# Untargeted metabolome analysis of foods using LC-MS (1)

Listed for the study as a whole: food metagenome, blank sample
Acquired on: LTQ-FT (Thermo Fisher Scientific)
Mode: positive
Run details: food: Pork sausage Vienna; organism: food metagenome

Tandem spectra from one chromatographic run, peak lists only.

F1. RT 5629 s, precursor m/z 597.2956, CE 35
1) 512.221: 100.0
2) 449.235: 66.3
3) 251.275: 18.7
4) 484.328: 6.6
5) 399.333: 3.1
6) 427.247: 2.6
7) 286.240: 2.2

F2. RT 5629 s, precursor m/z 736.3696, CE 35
1) 623.430: 100.0

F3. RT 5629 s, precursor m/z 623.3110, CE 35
1) 538.260: 100.0
2) 539.285: 39.6
3) 510.398: 23.7
4) 312.142: 19.7
5) 364.230: 14.5
6) 453.126: 9.0
7) 227.094: 8.3
8) 303.242: 7.2
9) 511.425: 5.8
10) 425.264: 4.3
11) 365.271: 3.7
12) 416.399: 3.2
13) 390.301: 3.2
14) 454.189: 3.0
15) 313.291: 2.8
16) 475.370: 2.8
17) 260.235: 2.7
18) 540.358: 2.4
19) 286.219: 2.2
20) 279.152: 2.1

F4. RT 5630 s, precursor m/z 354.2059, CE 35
1) 232.104: 100.0
2) 203.152: 84.2
3) 215.055: 60.5
4) 233.144: 53.1
5) 255.098: 46.5
6) 256.087: 29.2
7) 283.168: 27.8
8) 216.218: 25.7
9) 135.024: 20.7
10) 191.024: 19.9
11) 284.197: 15.0
12) 265.242: 14.8
13) 313.113: 12.7
14) 188.030: 12.3
15) 231.084: 12.0
16) 266.232: 10.8
17) 323.201: 10.5
18) 148.931: 10.0
19) 337.320: 9.7
20) 170.993: 9.5
21) 179.013: 9.3
22) 165.031: 8.9
23) 227.121: 8.5
24) 313.906: 8.2
25) 201.011: 4.3
26) 172.947: 3.9
27) 185.067: 3.7
28) 295.137: 3.5

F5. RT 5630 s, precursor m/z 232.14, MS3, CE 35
1) 161.122: 100.0
2) 98.050: 68.4
3) 133.172: 56.0
4) 135.022: 28.7
5) 163.131: 15.6
6) 116.928: 15.1
7) 70.024: 11.8
8) 139.969: 10.2
9) 71.959: 8.6
10) 105.118: 7.7
11) 204.005: 6.6

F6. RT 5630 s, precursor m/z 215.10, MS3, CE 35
1) 185.049: 100.0
2) 157.034: 8.9
3) 187.120: 2.6
4) 143.007: 2.5

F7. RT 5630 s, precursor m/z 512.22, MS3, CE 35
1) 427.236: 100.0
2) 484.336: 72.1
3) 399.177: 59.3
4) 166.055: 22.3
5) 390.217: 13.2
6) 371.248: 10.2
7) 345.136: 8.8
8) 470.215: 8.1
9) 304.876: 6.8
10) 357.216: 6.5
11) 373.315: 6.3
12) 494.158: 5.8
13) 409.197: 5.4
14) 255.083: 5.3
15) 223.333: 5.1
16) 397.271: 4.4
17) 362.198: 4.3
18) 468.498: 3.9
19) 259.250: 3.8
20) 337.386: 3.5
21) 359.266: 3.4
22) 293.093: 3.3
23) 192.150: 3.2
24) 277.004: 3.2
25) 251.136: 3.1
26) 351.323: 3.0
27) 364.212: 2.9
28) 227.311: 2.9

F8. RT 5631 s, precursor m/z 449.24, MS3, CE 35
1) 251.215: 100.0
2) 364.197: 34.8
3) 336.180: 20.2
4) 165.991: 10.1
5) 199.181: 6.6

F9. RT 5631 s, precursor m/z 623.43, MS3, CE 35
1) 538.258: 100.0
2) 510.418: 34.6
3) 453.204: 15.8
4) 303.120: 13.9
5) 312.200: 12.0
6) 425.328: 9.9
7) 390.265: 8.2
8) 364.264: 6.6
9) 227.072: 5.4
10) 416.305: 4.6
11) 520.390: 4.0
12) 277.183: 3.4
13) 475.354: 3.4
14) 540.383: 3.2
15) 501.383: 3.2
16) 279.123: 3.1
17) 336.107: 2.8
18) 494.463: 2.4
19) 251.061: 2.3
20) 218.073: 2.1
21) 307.359: 2.1
22) 496.225: 2.0

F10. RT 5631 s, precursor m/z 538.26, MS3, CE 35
1) 510.294: 100.0
2) 425.366: 63.0
3) 453.246: 53.0
4) 409.120: 26.6
5) 416.464: 24.6
6) 303.320: 18.3
7) 258.829: 16.0
8) 494.398: 15.6
9) 520.139: 15.5
10) 388.381: 13.9
11) 468.083: 11.2
12) 334.611: 10.0
13) 396.202: 9.9
14) 411.332: 9.2
15) 333.039: 9.0
16) 362.328: 8.6
17) 521.195: 8.0
18) 435.208: 7.3
19) 227.126: 7.1
20) 279.021: 6.9
21) 371.344: 6.4
22) 306.861: 5.7
23) 225.154: 5.1
24) 305.476: 5.0
25) 423.034: 5.0
26) 287.019: 4.9
27) 289.160: 3.6
28) 175.263: 3.6

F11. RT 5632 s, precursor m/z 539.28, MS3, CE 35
1) 511.375: 100.0
2) 454.226: 72.5
3) 426.369: 34.1
4) 425.513: 19.4
5) 227.062: 15.0
6) 417.068: 12.1
7) 436.203: 8.1
8) 247.164: 7.7
9) 521.047: 7.1
10) 265.959: 7.0
11) 456.291: 6.8
12) 293.974: 6.8
13) 267.798: 6.6
14) 332.256: 6.0
15) 364.350: 5.5
16) 391.237: 5.4
17) 446.559: 5.0
18) 171.292: 4.9
19) 306.244: 4.6
20) 277.371: 4.5
21) 418.127: 4.5
22) 275.138: 4.1
23) 312.225: 4.1
24) 225.188: 4.1
25) 223.265: 4.0
26) 280.382: 3.7
27) 457.088: 3.5
28) 396.293: 3.4

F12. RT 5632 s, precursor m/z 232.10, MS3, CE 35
1) 97.923: 100.0
2) 161.058: 83.2
3) 72.091: 20.1
4) 132.953: 18.6
5) 69.809: 16.8
6) 135.135: 6.3
7) 162.986: 5.3
8) 204.261: 4.7
9) 140.161: 4.7
